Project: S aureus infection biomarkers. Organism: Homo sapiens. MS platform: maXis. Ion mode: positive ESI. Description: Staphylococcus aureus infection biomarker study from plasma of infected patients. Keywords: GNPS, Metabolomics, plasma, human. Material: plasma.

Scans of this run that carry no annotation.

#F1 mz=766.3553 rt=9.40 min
[
766.3553;100%
184.0731;22%
625.5193;11%
627.5327;11%
341.3041;6%
147.0468;5%
626.5198;4%
623.5012;4%
133.0849;4%
339.2888;3%
628.5374;3%
163.0789;2%
119.0511;2%
624.5065;2%
207.1051;2%
177.1119;2%
225.0426;2%
167.0551;2%
185.0716;1%
203.1794;1%
89.0591;1%
342.3047;1%
330.2841;1%
340.2898;1%
251.1288;1%
109.0998;1%
]

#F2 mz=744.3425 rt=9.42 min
[
744.3414;100%
184.0726;78%
600.5075;11%
603.5328;7%
313.2733;4%
599.5012;4%
601.5104;4%
133.0868;4%
385.2733;4%
207.1046;3%
185.0745;3%
]

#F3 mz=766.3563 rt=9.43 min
[
184.0726;100%
627.5312;58%
625.5177;56%
766.3533;46%
626.5236;30%
341.3043;28%
339.2878;25%
628.5338;16%
623.5027;12%
203.1786;10%
330.2806;8%
133.0851;7%
624.5010;6%
627.4708;6%
265.2497;6%
361.2763;6%
109.1026;6%
177.1105;5%
207.1000;5%
185.0763;5%
119.0515;4%
107.0871;4%
123.1157;4%
133.1003;4%
]

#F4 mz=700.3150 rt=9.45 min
[
184.0727;100%
700.3141;40%
119.0527;4%
]

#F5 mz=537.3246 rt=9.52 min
[
253.0439;100%
365.1675;96%
309.1055;85%
282.2785;50%
366.1713;26%
310.1089;20%
254.0423;20%
421.2247;18%
147.1197;15%
283.2779;14%
499.2743;13%
299.3052;10%
363.1712;10%
281.2976;9%
327.1185;9%
282.2455;5%
311.1094;5%
264.2670;5%
271.0535;5%
422.2335;4%
92.0570;4%
383.1870;4%
]

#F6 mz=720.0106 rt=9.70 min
[
184.0731;100%
577.5208;26%
578.5215;17%
177.1150;13%
720.0197;6%
221.1366;6%
133.0853;5%
576.5077;5%
308.2975;5%
185.0701;5%
188.1036;5%
283.1757;5%
]

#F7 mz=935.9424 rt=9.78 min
[
935.9430;100%
133.0845;6%
177.1116;4%
207.1048;3%
147.0458;3%
163.0790;3%
89.0590;2%
144.0763;2%
119.0532;1%
159.0982;1%
166.0885;1%
189.0942;1%
145.0697;1%
251.1310;1%
247.1250;1%
305.9863;1%
306.9877;1%
221.1340;1%
283.1746;1%
]

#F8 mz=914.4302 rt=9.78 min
[
914.4308;100%
133.0852;4%
207.1060;2%
147.0453;1%
163.0789;1%
89.0606;1%
233.1231;1%
177.1127;1%
305.9805;1%
189.0952;1%
221.1383;1%
251.1275;1%
119.0510;1%
239.0927;1%
299.0609;1%
145.0645;1%
295.1559;1%
166.0896;1%
134.0885;1%
]

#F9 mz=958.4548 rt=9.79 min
[
958.4489;100%
184.0734;29%
133.0855;24%
207.1028;21%
177.1117;18%
790.5353;16%
147.0456;15%
119.0501;14%
163.0769;14%
164.0088;13%
189.0922;11%
649.5159;10%
208.1076;9%
322.1837;9%
159.1016;9%
249.1483;9%
283.1743;8%
195.0474;8%
299.0662;8%
185.0757;7%
233.1196;7%
115.0763;7%
791.5338;7%
166.0915;7%
282.1180;7%
134.0872;7%
190.0973;6%
]

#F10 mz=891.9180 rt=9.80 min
[
891.9183;100%
133.0867;4%
119.0518;2%
177.1107;2%
207.1052;1%
89.0597;1%
147.0482;1%
189.0964;1%
163.0775;1%
251.1296;1%
299.0591;1%
145.0676;1%
167.0566;1%
233.1176;1%
134.0921;1%
221.1397;1%
166.0887;1%
]

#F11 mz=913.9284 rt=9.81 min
[
913.9285;100%
133.0853;5%
207.1035;4%
163.0773;3%
119.0525;3%
147.0469;3%
251.1296;3%
189.0914;2%
299.0598;2%
177.1123;2%
221.1386;2%
159.1028;2%
144.0807;2%
305.9837;1%
283.9971;1%
869.8995;1%
911.5249;1%
306.9867;1%
203.0924;1%
166.0914;1%
]

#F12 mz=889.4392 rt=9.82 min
[
133.0851;100%
177.1116;79%
147.0471;75%
207.1039;69%
119.0529;49%
163.0773;41%
251.1318;35%
189.0940;30%
239.0968;29%
144.0766;26%
166.0892;24%
89.0586;23%
299.0629;23%
159.1003;22%
208.1026;19%
145.0700;18%
167.0513;16%
283.9989;16%
115.0729;15%
309.1927;14%
175.0951;14%
164.0784;13%
134.0907;12%
225.0450;12%
225.1093;12%
]

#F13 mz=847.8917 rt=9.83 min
[
847.8914;100%
207.1040;2%
147.0465;1%
119.0519;1%
133.0864;1%
163.0773;1%
177.1104;1%
184.0713;1%
145.0697;1%
167.0543;1%
89.0593;1%
239.0963;1%
]

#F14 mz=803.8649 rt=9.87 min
[
803.8635;100%
184.0731;10%
133.0868;2%
147.0473;2%
621.4782;2%
146.9819;2%
623.4977;2%
207.1040;2%
299.0638;2%
163.0808;1%
89.0609;1%
145.0660;1%
747.5012;1%
745.4690;1%
355.0711;1%
119.0492;1%
177.1086;1%
601.5096;1%
239.0960;1%
622.5007;1%
221.1351;1%
]

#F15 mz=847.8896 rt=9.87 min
[
847.8906;100%
184.0712;45%
133.0849;23%
147.0463;14%
207.0981;10%
167.0491;9%
177.1091;9%
205.1221;7%
134.0863;6%
239.0950;5%
221.1349;5%
115.0804;5%
295.1578;5%
159.0979;5%
253.1349;5%
724.9858;5%
808.0115;4%
144.0605;4%
]

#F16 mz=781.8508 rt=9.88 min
[
184.0724;100%
781.8490;26%
185.0752;5%
]

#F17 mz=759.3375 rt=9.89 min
[
184.0726;100%
759.3359;55%
185.0755;6%
]

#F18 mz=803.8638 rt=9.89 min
[
184.0724;100%
803.8661;62%
621.4871;24%
146.9810;23%
623.5034;16%
745.4802;10%
622.4895;10%
133.0845;9%
747.5120;8%
747.4786;8%
251.1321;8%
147.0457;8%
207.1057;7%
624.4920;5%
119.0457;5%
599.5047;5%
746.4852;4%
239.0974;4%
]

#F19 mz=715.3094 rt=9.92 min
[
715.3104;100%
575.4991;58%
184.0718;48%
577.5207;36%
576.5085;23%
264.2677;23%
147.0430;12%
251.1369;10%
308.2909;9%
313.2715;7%
239.2350;7%
355.0693;6%
133.0818;6%
671.3837;6%
265.2500;6%
125.0008;5%
299.0594;5%
534.5366;5%
163.0790;5%
239.0961;5%
185.0776;5%
337.2659;5%
264.2355;5%
712.1328;5%
167.0480;5%
137.1311;4%
217.0963;4%
]

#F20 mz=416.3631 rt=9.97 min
[
151.0746;100%
150.0672;28%
191.1048;26%
177.0908;8%
416.3670;8%
152.0805;7%
122.0745;5%
]

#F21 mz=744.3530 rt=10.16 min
[
184.0713;100%
603.5387;16%
177.1161;12%
604.5519;11%
133.0859;10%
605.5632;7%
601.5189;6%
265.2516;6%
600.5137;5%
265.2851;5%
741.5031;5%
135.1151;5%
283.1710;4%
163.1458;4%
185.0820;4%
207.1306;4%
385.2717;4%
]

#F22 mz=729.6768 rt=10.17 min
[
184.0728;100%
264.2669;98%
265.2709;20%
236.2303;14%
548.5516;10%
133.0855;9%
252.2669;9%
549.5370;9%
177.1150;9%
282.2828;8%
299.0516;8%
253.2698;7%
167.0573;7%
221.1379;6%
237.2353;6%
283.2722;6%
727.5760;6%
254.2537;6%
283.1777;6%
97.1031;5%
166.0980;5%
339.2809;5%
420.2078;5%
107.0752;5%
266.2711;5%
464.2661;4%
]

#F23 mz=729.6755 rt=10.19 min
[
264.2695;100%
184.0741;66%
265.2700;18%
252.2650;15%
177.1108;15%
282.2734;11%
236.2407;10%
548.5397;9%
672.6238;8%
133.0787;7%
237.2422;7%
199.1100;6%
530.5253;6%
167.0527;5%
284.2997;5%
339.2823;5%
526.2938;4%
221.1482;4%
]

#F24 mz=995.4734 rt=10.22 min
[
995.4622;100%
133.0849;23%
207.1061;18%
119.0532;14%
177.1095;12%
189.0958;12%
89.0576;11%
163.0744;10%
159.1009;9%
221.1385;8%
251.1367;8%
166.0846;8%
117.0918;7%
147.0473;7%
134.0847;6%
144.0746;6%
178.1031;6%
87.0431;6%
265.1449;6%
231.1466;6%
355.0710;6%
187.1414;5%
180.1330;5%
281.1199;5%
191.0686;4%
]

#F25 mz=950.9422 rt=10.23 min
[
950.9405;100%
133.0852;10%
207.1052;8%
147.0450;6%
177.1116;6%
283.1813;4%
119.0517;4%
163.0773;4%
251.1252;3%
187.1105;3%
221.1398;3%
145.0645;3%
184.0757;3%
159.0984;3%
188.1044;3%
355.0706;3%
167.0539;2%
223.0651;2%
208.1043;2%
299.0625;2%
427.2523;2%
76.9996;2%
948.9709;2%
241.0883;2%
235.0887;2%
]

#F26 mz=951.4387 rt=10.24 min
[
951.4385;100%
163.0757;17%
147.0467;14%
133.0865;12%
207.1052;10%
189.0910;10%
177.1121;10%
251.1308;7%
119.0485;7%
233.1233;6%
159.0990;4%
89.0541;4%
166.0877;4%
221.1350;4%
187.1151;3%
145.0675;3%
210.1193;3%
191.0669;3%
148.0484;3%
356.0673;3%
295.1536;2%
131.0746;2%
149.0389;2%
225.1187;2%
299.0599;2%
239.0937;2%
]

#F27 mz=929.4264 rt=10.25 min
[
929.4279;100%
133.0857;27%
147.0474;24%
207.1051;19%
177.1107;19%
119.0529;15%
145.0651;10%
251.1302;10%
163.0740;10%
89.0575;8%
189.0951;8%
221.1372;7%
144.0773;6%
178.1117;6%
159.1040;6%
295.1550;5%
231.1360;5%
239.0958;5%
149.0443;5%
225.0438;5%
240.1023;4%
233.1182;4%
429.0958;4%
134.0866;4%
175.0995;3%
167.0981;3%
146.0671;3%
179.1193;3%
239.1416;3%
161.0967;3%
131.0668;3%
]

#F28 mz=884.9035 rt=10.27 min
[
884.8967;100%
133.0850;20%
207.1019;20%
177.1102;15%
119.0522;12%
163.0776;11%
147.0464;11%
189.0923;11%
251.1319;10%
145.0646;9%
233.1235;7%
299.0567;6%
175.0946;5%
89.0604;5%
224.0682;5%
159.0999;4%
165.0553;4%
239.0917;4%
134.0894;4%
164.0881;3%
355.0871;3%
115.0820;3%
103.0171;3%
166.0931;3%
178.1122;3%
148.0501;3%
295.1661;3%
]

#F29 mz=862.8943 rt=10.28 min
[
862.8875;100%
207.1047;20%
177.1148;18%
133.0851;15%
251.1343;14%
147.0468;13%
119.0517;13%
163.0778;12%
89.0606;6%
164.0795;6%
189.0919;5%
149.0450;5%
168.0543;4%
133.0652;4%
299.0666;3%
283.1728;3%
275.1732;3%
231.1373;3%
822.2354;3%
191.0707;3%
145.0626;3%
175.0939;3%
119.0150;3%
120.0501;3%
373.0828;3%
165.0617;3%
428.2462;3%
239.0894;3%
223.1553;3%
277.1363;3%
184.0799;3%
]

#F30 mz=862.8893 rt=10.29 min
[
862.8851;100%
133.0867;8%
119.0509;6%
147.0481;5%
207.1030;4%
163.0773;3%
177.1139;3%
145.0691;2%
251.1317;2%
355.0656;2%
159.1047;2%
167.0558;2%
239.0921;2%
89.0578;2%
115.0760;2%
134.0906;2%
191.0708;2%
189.0990;1%
187.1187;1%
205.1241;1%
252.1374;1%
]

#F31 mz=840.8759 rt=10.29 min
[
840.8705;100%
119.0514;7%
147.0466;5%
207.1049;5%
189.0934;3%
133.0847;3%
239.0933;3%
251.1244;3%
163.0802;3%
145.0720;2%
195.0483;2%
184.0741;2%
355.0587;2%
177.1027;2%
87.0454;1%
225.0417;1%
225.1202;1%
167.0600;1%
283.1887;1%
101.0361;1%
]

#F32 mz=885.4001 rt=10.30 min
[
885.3926;100%
133.0849;21%
147.0470;19%
207.1024;14%
119.0511;13%
163.0797;8%
355.0704;8%
115.0737;6%
177.1101;6%
189.0884;5%
252.1234;5%
164.0804;5%
165.0645;4%
225.0431;4%
249.1524;4%
341.1830;4%
235.0675;4%
116.0782;4%
239.0899;4%
295.1784;4%
145.0406;4%
]

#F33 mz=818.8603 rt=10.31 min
[
818.8608;100%
147.0459;5%
184.0743;5%
119.0531;5%
133.0854;4%
207.1035;4%
177.1099;4%
251.1338;4%
239.0941;3%
163.0785;3%
613.3160;2%
149.0441;1%
189.0912;1%
164.0817;1%
233.1213;1%
167.0597;1%
716.3195;1%
115.0534;1%
281.0480;1%
585.1974;1%
119.0041;1%
124.9945;1%
208.1145;1%
]

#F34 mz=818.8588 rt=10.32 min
[
818.8607;100%
207.1065;3%
133.0824;3%
163.0790;3%
184.0729;3%
251.1311;2%
89.0599;2%
177.1110;2%
147.0458;2%
159.1051;1%
191.0726;1%
239.0924;1%
252.1289;1%
169.0497;1%
359.0332;1%
299.0608;1%
167.0624;1%
86.0971;1%
119.0551;1%
239.1485;1%
]

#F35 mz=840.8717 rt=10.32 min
[
840.8703;100%
147.0447;11%
133.0845;10%
207.1030;9%
119.0468;7%
159.1025;7%
163.0720;5%
145.0652;5%
239.0905;5%
221.1361;4%
203.1292;4%
251.1287;4%
233.1162;3%
167.0543;3%
838.4073;3%
321.1010;3%
823.7411;3%
178.1145;3%
177.1104;3%
]

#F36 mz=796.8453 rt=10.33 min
[
796.8480;100%
184.0724;11%
133.0871;5%
119.0480;3%
177.1107;3%
89.0582;3%
225.0420;3%
207.1019;3%
239.0933;2%
147.0492;2%
251.1300;2%
191.1074;2%
167.0546;2%
185.0811;2%
163.0708;2%
208.1165;2%
299.0568;2%
]

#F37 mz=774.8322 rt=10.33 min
[
774.8326;100%
184.0706;13%
163.0829;11%
251.1342;9%
207.1058;9%
133.0902;5%
239.0965;5%
385.2741;5%
461.0379;4%
149.0456;4%
657.3779;3%
95.0857;3%
]

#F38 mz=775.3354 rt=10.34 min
[
775.3333;100%
184.0785;7%
163.0757;6%
207.1014;5%
251.1254;5%
732.5143;4%
569.3081;4%
240.0928;4%
134.0908;4%
319.1979;3%
246.1349;3%
167.0559;3%
773.6274;3%
232.1468;3%
149.0251;3%
]

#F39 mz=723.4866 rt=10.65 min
[
685.4313;100%
495.2621;47%
551.3265;38%
663.4511;24%
607.3893;24%
686.4325;21%
608.3868;18%
439.2021;17%
496.2628;16%
664.4525;16%
552.3242;12%
177.1137;8%
685.3396;7%
496.2230;6%
497.2434;6%
552.2656;5%
184.0661;5%
609.3969;5%
553.3235;5%
551.2325;4%
]

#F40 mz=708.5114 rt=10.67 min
[
495.2655;100%
551.3259;91%
607.3898;70%
663.4519;43%
552.3260;37%
608.3925;27%
496.2726;26%
664.4573;24%
439.1976;12%
553.3305;8%
609.3902;8%
551.2505;6%
497.2632;6%
607.2725;6%
495.1713;6%
665.4599;5%
]
